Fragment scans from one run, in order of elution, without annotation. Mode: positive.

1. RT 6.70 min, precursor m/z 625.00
[
(211.113,1232)
(220.973,1641)
(272.238,1015)
(280.206,2028)
(294.186,2500)
(306.222,10000)
(307.226,2291)
(325.033,1143)
(380.174,2131)
(385.129,1364)
(401.096,1489)
(407.111,6143)
(408.115,995)
(447.293,2817)
]

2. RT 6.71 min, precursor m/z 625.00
[
(189.091,2352)
(211.112,1547)
(220.973,1692)
(265.160,2068)
(280.206,1847)
(283.170,1517)
(294.186,2886)
(306.222,10000)
(307.225,2185)
(353.173,3005)
(380.174,1802)
(401.096,1536)
(407.111,6270)
(447.293,3962)
]

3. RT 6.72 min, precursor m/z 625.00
[
(171.081,2595)
(189.091,6128)
(211.112,2622)
(265.160,5054)
(280.207,2695)
(283.170,3706)
(294.186,3616)
(295.174,2524)
(306.222,10000)
(310.181,3682)
(353.173,9214)
(407.112,8291)
(437.280,3750)
(447.293,7437)
]

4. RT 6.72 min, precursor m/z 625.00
[
(128.062,1796)
(171.081,2080)
(189.091,5112)
(211.112,1962)
(265.159,4368)
(283.170,3308)
(295.172,1897)
(306.222,3777)
(310.181,4346)
(353.173,10000)
(354.176,2063)
(407.112,4973)
(437.280,5596)
(447.293,6191)
]

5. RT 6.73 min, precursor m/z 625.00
[
(128.062,1526)
(171.081,1646)
(189.091,4246)
(265.159,3494)
(283.170,2666)
(295.171,1450)
(306.222,1362)
(310.181,4221)
(353.173,10000)
(354.177,2018)
(407.112,3586)
(437.280,6279)
(438.284,1749)
(447.293,5815)
]

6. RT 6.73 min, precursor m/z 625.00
[
(171.081,1415)
(189.091,3579)
(213.092,1625)
(265.159,2891)
(283.170,2362)
(310.181,4094)
(353.173,10000)
(354.176,2041)
(369.168,1752)
(407.111,3154)
(437.280,6118)
(438.283,1736)
(447.293,6499)
(448.297,1384)
]

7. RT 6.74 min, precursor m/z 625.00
[
(189.091,3152)
(213.091,2037)
(265.159,2688)
(280.206,1592)
(283.170,2202)
(310.181,3679)
(353.173,10000)
(354.176,2002)
(369.167,3416)
(407.112,3176)
(437.280,5435)
(438.284,1528)
(447.293,8496)
(448.297,1841)
]

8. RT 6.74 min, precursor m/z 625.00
[
(189.090,2269)
(213.091,1968)
(265.159,1766)
(272.237,1537)
(280.206,1831)
(283.169,1631)
(287.173,1584)
(310.180,2605)
(353.173,7202)
(369.167,4468)
(407.111,2686)
(437.280,3433)
(447.293,10000)
(448.296,2012)
]

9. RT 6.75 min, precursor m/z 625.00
[
(197.096,1504)
(268.207,1340)
(272.237,1696)
(278.191,1702)
(280.206,1627)
(284.237,1128)
(285.185,1625)
(287.173,4858)
(313.181,1157)
(353.172,3071)
(369.167,3193)
(417.281,1113)
(447.292,10000)
(448.296,2045)
]

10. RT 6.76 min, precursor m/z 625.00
[
(197.096,6230)
(225.091,4551)
(272.237,1946)
(278.190,2185)
(280.205,1840)
(285.185,6094)
(287.173,6709)
(313.180,3445)
(339.156,1960)
(353.172,6045)
(369.166,2426)
(447.292,10000)
(448.296,2137)
(575.348,1376)
]

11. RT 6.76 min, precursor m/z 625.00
[
(197.096,10000)
(198.100,1613)
(225.091,7305)
(226.095,1215)
(272.238,1247)
(285.185,9863)
(286.189,2030)
(287.174,4358)
(313.180,5312)
(339.157,1548)
(353.172,9761)
(354.177,2072)
(447.293,5537)
(448.297,1221)
]

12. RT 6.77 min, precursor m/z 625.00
[
(197.096,9321)
(198.100,1490)
(225.091,7026)
(226.095,1174)
(285.185,9492)
(286.189,1963)
(287.175,1833)
(310.181,941)
(313.180,5039)
(314.184,1057)
(339.157,790)
(353.172,10000)
(354.176,2089)
(447.293,2274)
]

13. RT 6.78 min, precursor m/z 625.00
[
(152.062,720)
(197.096,8921)
(198.100,1497)
(225.091,6948)
(226.094,1149)
(285.185,9121)
(286.189,1880)
(287.177,892)
(310.180,835)
(313.180,4841)
(314.184,1055)
(353.172,10000)
(354.176,2114)
(447.292,1401)
]

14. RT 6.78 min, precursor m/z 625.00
[
(197.096,9019)
(198.100,1495)
(225.091,7056)
(226.095,1141)
(265.107,818)
(285.185,9277)
(286.189,1921)
(310.180,867)
(313.180,5015)
(314.183,1028)
(353.172,10000)
(354.176,2152)
(447.292,1238)
(511.157,1531)
]

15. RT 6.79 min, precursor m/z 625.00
[
(149.023,1305)
(197.096,9434)
(198.100,1475)
(225.091,7119)
(226.095,1147)
(265.107,1759)
(285.185,9634)
(286.188,1918)
(313.180,5137)
(353.172,10000)
(354.175,2020)
(447.292,1416)
(467.290,1115)
(511.157,3320)
]

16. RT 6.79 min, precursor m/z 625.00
[
(149.023,2710)
(197.096,9424)
(207.066,1816)
(225.091,7090)
(265.107,3679)
(285.185,9575)
(286.189,1846)
(313.180,5493)
(353.172,10000)
(354.176,1982)
(447.292,1904)
(467.290,2822)
(511.157,7446)
(512.161,1803)
]

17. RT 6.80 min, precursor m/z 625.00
[
(149.024,3660)
(197.096,6362)
(207.066,2673)
(225.092,4907)
(265.107,5117)
(285.185,6709)
(313.180,4355)
(353.172,8354)
(444.216,2109)
(447.292,1967)
(467.290,4067)
(511.157,10000)
(512.161,2455)
(515.225,4727)
]

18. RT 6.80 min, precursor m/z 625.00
[
(149.024,3359)
(197.096,2935)
(207.066,2551)
(225.091,2290)
(265.107,4280)
(285.185,3340)
(313.180,2871)
(339.157,3545)
(353.172,8101)
(467.290,3201)
(509.301,2180)
(511.157,8896)
(515.225,10000)
(516.229,2639)
]

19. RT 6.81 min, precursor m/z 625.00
[
(149.024,1903)
(207.068,1738)
(265.108,2247)
(272.238,1476)
(285.185,1327)
(299.165,2045)
(313.181,1678)
(339.157,4370)
(353.172,6152)
(369.167,1962)
(509.301,1930)
(511.157,4597)
(515.225,10000)
(516.229,2561)
]

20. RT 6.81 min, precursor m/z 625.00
[
(149.024,1724)
(207.068,1989)
(243.102,1508)
(265.107,1875)
(281.154,1743)
(299.164,3181)
(317.175,1674)
(339.157,6367)
(353.172,5869)
(369.167,3647)
(509.301,1703)
(511.157,3938)
(515.225,10000)
(516.228,2607)
]

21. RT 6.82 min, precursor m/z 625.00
[
(149.024,2681)
(207.068,3101)
(243.102,2266)
(265.108,2661)
(272.237,1879)
(281.154,2847)
(299.165,5415)
(317.175,2808)
(339.157,9526)
(353.173,6147)
(369.167,6992)
(511.157,6089)
(515.225,10000)
(516.228,2500)
]

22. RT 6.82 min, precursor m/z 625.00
[
(149.024,3213)
(207.068,3960)
(243.102,2338)
(265.108,3369)
(272.238,2084)
(281.154,2866)
(299.165,6289)
(317.175,2798)
(339.157,10000)
(353.173,4033)
(369.167,8574)
(511.157,7896)
(512.161,2000)
(515.225,6880)
]

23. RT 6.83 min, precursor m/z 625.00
[
(149.024,3938)
(207.067,4551)
(265.108,4189)
(272.238,2302)
(281.154,2612)
(299.165,6299)
(317.175,2277)
(339.157,8564)
(353.173,2522)
(369.167,8301)
(400.321,2720)
(511.158,10000)
(512.161,2375)
(515.226,3459)
]

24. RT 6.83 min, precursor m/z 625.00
[
(149.024,4041)
(207.066,4644)
(265.108,4158)
(272.237,2240)
(280.206,1691)
(281.154,1860)
(284.237,2046)
(299.164,5176)
(339.158,5571)
(369.167,6177)
(400.321,2810)
(491.319,1881)
(511.157,10000)
(512.161,2344)
]

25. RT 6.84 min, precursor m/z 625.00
[
(149.024,4302)
(207.066,4790)
(265.108,4463)
(272.237,2881)
(279.094,2374)
(284.237,2423)
(299.165,4819)
(339.159,3684)
(364.263,2439)
(369.167,4861)
(400.321,2549)
(491.319,2332)
(511.158,10000)
(512.160,2410)
]

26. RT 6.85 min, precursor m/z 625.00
[
(149.024,4529)
(201.048,3804)
(207.066,5322)
(265.108,4490)
(272.238,3689)
(279.094,3447)
(280.206,2947)
(284.238,3433)
(299.165,4102)
(364.264,3997)
(369.168,4187)
(461.307,3286)
(491.319,2866)
(511.158,10000)
]

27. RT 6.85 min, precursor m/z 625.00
[
(149.023,5508)
(201.047,5479)
(207.066,6313)
(265.108,5078)
(272.238,5078)
(279.093,4998)
(280.206,4507)
(284.237,4690)
(326.175,3647)
(364.263,6221)
(369.167,4004)
(414.219,4800)
(461.307,5010)
(511.158,10000)
]

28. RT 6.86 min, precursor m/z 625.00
[
(149.024,6309)
(201.047,4131)
(207.066,6611)
(265.109,4839)
(272.238,4658)
(274.274,10000)
(279.094,4111)
(280.206,4329)
(284.237,4119)
(364.264,6860)
(414.220,6797)
(461.307,4150)
(491.320,3271)
(511.158,8535)
]

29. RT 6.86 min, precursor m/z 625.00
[
(149.024,4832)
(207.066,4038)
(265.108,2637)
(272.238,1931)
(274.275,10000)
(275.278,1755)
(280.206,1864)
(284.238,1578)
(297.040,1743)
(364.264,3086)
(414.220,4285)
(416.218,1757)
(453.116,3926)
(511.158,3828)
]

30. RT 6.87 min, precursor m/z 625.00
[
(149.024,5962)
(189.056,1929)
(207.066,4270)
(265.108,2300)
(274.274,10000)
(275.278,1821)
(297.040,2849)
(355.081,2413)
(364.263,2251)
(413.124,1488)
(414.219,4150)
(416.218,1517)
(453.115,6011)
(511.157,2500)
]

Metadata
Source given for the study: cover crops
Preparation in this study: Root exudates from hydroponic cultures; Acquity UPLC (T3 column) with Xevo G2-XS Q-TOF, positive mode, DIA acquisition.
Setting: hydroponic
Material: root exudate
Method: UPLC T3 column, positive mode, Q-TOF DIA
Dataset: CoverCrop RootExudates LCMS/MS DIA
